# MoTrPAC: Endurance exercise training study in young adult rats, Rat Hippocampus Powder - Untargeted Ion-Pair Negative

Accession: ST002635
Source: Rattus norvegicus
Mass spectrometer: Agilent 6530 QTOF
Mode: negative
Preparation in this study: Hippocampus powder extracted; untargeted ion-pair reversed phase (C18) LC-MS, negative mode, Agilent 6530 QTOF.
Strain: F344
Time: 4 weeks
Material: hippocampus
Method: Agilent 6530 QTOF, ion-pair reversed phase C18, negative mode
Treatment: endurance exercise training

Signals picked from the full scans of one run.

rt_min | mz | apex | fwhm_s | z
13.09 | 779.047 | 1.4e3 | 11 | -
13.09 | 756.051 | 1.1e3 | 7 | -
13.11 | 629.031 | 1.9e3 | 8 | -
13.11 | 847.052 | 1.5e3 | 17 | -
13.11 | 401.338 | 1.5e3 | 10 | -
13.11 | 625.037 | 1.3e3 | 15 | -
13.11 | 797.044 | 1.3e3 | 8 | -
13.11 | 947.053 | 1.3e3 | 15 | -
13.11 | 385.271 | 1.2e3 | 7 | -
13.12 | 777.046 | 1.9e3 | 11 | -
13.12 | 799.046 | 1.4e3 | 21 | -
13.12 | 853.036 | 1.3e3 | 6 | -
13.12 | 545.031 | 1.1e3 | 6 | -
13.14 | 807.035 | 1.8e3 | 12 | -
13.14 | 685.045 | 1.8e3 | 4 | -
13.14 | 653.038 | 1.8e3 | 17 | -
13.14 | 677.040 | 1.6e3 | 12 | -
13.14 | 793.045 | 1.6e3 | 14 | -
13.14 | 791.034 | 1.5e3 | 13 | -
13.14 | 825.045 | 1.4e3 | 10 | -
13.14 | 743.027 | 1.3e3 | 21 | -
13.14 | 390.000 | 1.2e3 | 49 | -
13.14 | 519.029 | 1.1e3 | 10 | -
13.16 | 293.176 | 4.1e3 | 8 | 1
13.16 | 378.153 | 4.0e3 | 7 | 1
13.16 | 375.179 | 2.6e3 | 8 | -
13.16 | 639.027 | 1.9e3 | 19 | -
13.16 | 457.183 | 1.8e3 | 5 | -
13.16 | 725.034 | 1.8e3 | 8 | -
13.16 | 745.034 | 1.7e3 | 11 | -
13.16 | 743.039 | 1.7e3 | 11 | -
13.16 | 611.040 | 1.7e3 | 13 | -
13.16 | 759.042 | 1.6e3 | 16 | -
13.16 | 603.042 | 1.4e3 | 6 | -
13.16 | 511.017 | 1.4e3 | 8 | -
13.16 | 563.026 | 1.3e3 | 24 | -
13.16 | 533.034 | 1.1e3 | 6 | -
13.17 | 356.171 | 4.1e3 | 7 | 1
13.17 | 815.037 | 1.8e3 | 7 | -
13.17 | 463.131 | 1.6e3 | 7 | -
13.17 | 984.997 | 1.4e3 | 8 | -
13.17 | 589.040 | 1.2e3 | 21 | -
13.19 | 799.037 | 2.1e3 | 17 | -
13.19 | 717.033 | 1.9e3 | 10 | -
13.19 | 779.039 | 1.3e3 | 8 | -
13.19 | 941.057 | 1.3e3 | 11 | -
13.19 | 561.038 | 1.2e3 | 12 | -
13.21 | 659.041 | 1.9e3 | 28 | -
13.21 | 733.039 | 1.6e3 | 17 | -
13.21 | 903.054 | 1.3e3 | 19 | -
13.21 | 921.044 | 1.3e3 | 19 | -
13.21 | 871.039 | 1.2e3 | 15 | -
13.21 | 460.157 | 1.2e3 | 7 | -
13.22 | 593.028 | 2.4e3 | 22 | -
13.22 | 851.045 | 1.9e3 | 11 | -
13.22 | 833.054 | 1.6e3 | 6 | -
13.22 | 607.035 | 1.6e3 | 22 | -
13.22 | 569.032 | 1.6e3 | 19 | -
13.22 | 811.046 | 1.5e3 | 15 | -
13.22 | 596.031 | 1.4e3 | 8 | -
13.24 | 695.031 | 1.8e3 | 26 | -
13.24 | 749.040 | 1.8e3 | 14 | -
13.24 | 649.038 | 1.7e3 | 25 | -
13.24 | 641.043 | 1.6e3 | 13 | -
13.24 | 585.023 | 1.4e3 | 34 | -
13.24 | 474.983 | 1.3e3 | 20 | -
13.24 | 514.001 | 1.3e3 | 14 | -
13.24 | 654.041 | 1.2e3 | 10 | -
13.24 | 716.030 | 1.1e3 | 11 | -
13.26 | 779.055 | 2.2e3 | 5 | -
13.26 | 805.046 | 2.0e3 | 19 | -
13.26 | 587.019 | 1.9e3 | 32 | -
13.26 | 713.040 | 1.8e3 | 26 | -
13.26 | 757.050 | 1.7e3 | 11 | -
13.26 | 668.049 | 1.1e3 | 10 | -
13.27 | 855.048 | 2.2e3 | 18 | -
13.27 | 551.032 | 2.1e3 | 35 | -
13.27 | 631.031 | 2.0e3 | 12 | -
13.27 | 741.036 | 2.0e3 | 21 | -
13.27 | 643.033 | 2.0e3 | 43 | -
13.27 | 621.039 | 1.6e3 | 15 | -
13.27 | 547.026 | 1.2e3 | 8 | -
13.29 | 629.033 | 2.1e3 | 25 | -
13.29 | 625.034 | 2.0e3 | 9 | -
13.29 | 628.036 | 1.4e3 | 11 | -
13.29 | 885.055 | 1.4e3 | 9 | -
13.29 | 543.025 | 1.2e3 | 19 | -
13.29 | 943.051 | 1.2e3 | 13 | -
13.30 | 619.024 | 2.3e3 | 35 | -
13.30 | 687.034 | 2.3e3 | 19 | -
13.30 | 691.041 | 2.3e3 | 11 | -
13.30 | 609.034 | 1.7e3 | 19 | 1
13.30 | 565.036 | 1.6e3 | 20 | -
13.30 | 919.052 | 1.5e3 | 15 | -
13.30 | 658.045 | 1.3e3 | 7 | -
13.30 | 656.054 | 1.1e3 | 9 | -
13.30 | 732.050 | 1.1e3 | 5 | -
13.30 | 676.036 | 1.1e3 | 14 | -
13.32 | 793.035 | 2.3e3 | 11 | -
13.32 | 647.038 | 2.1e3 | 17 | 1
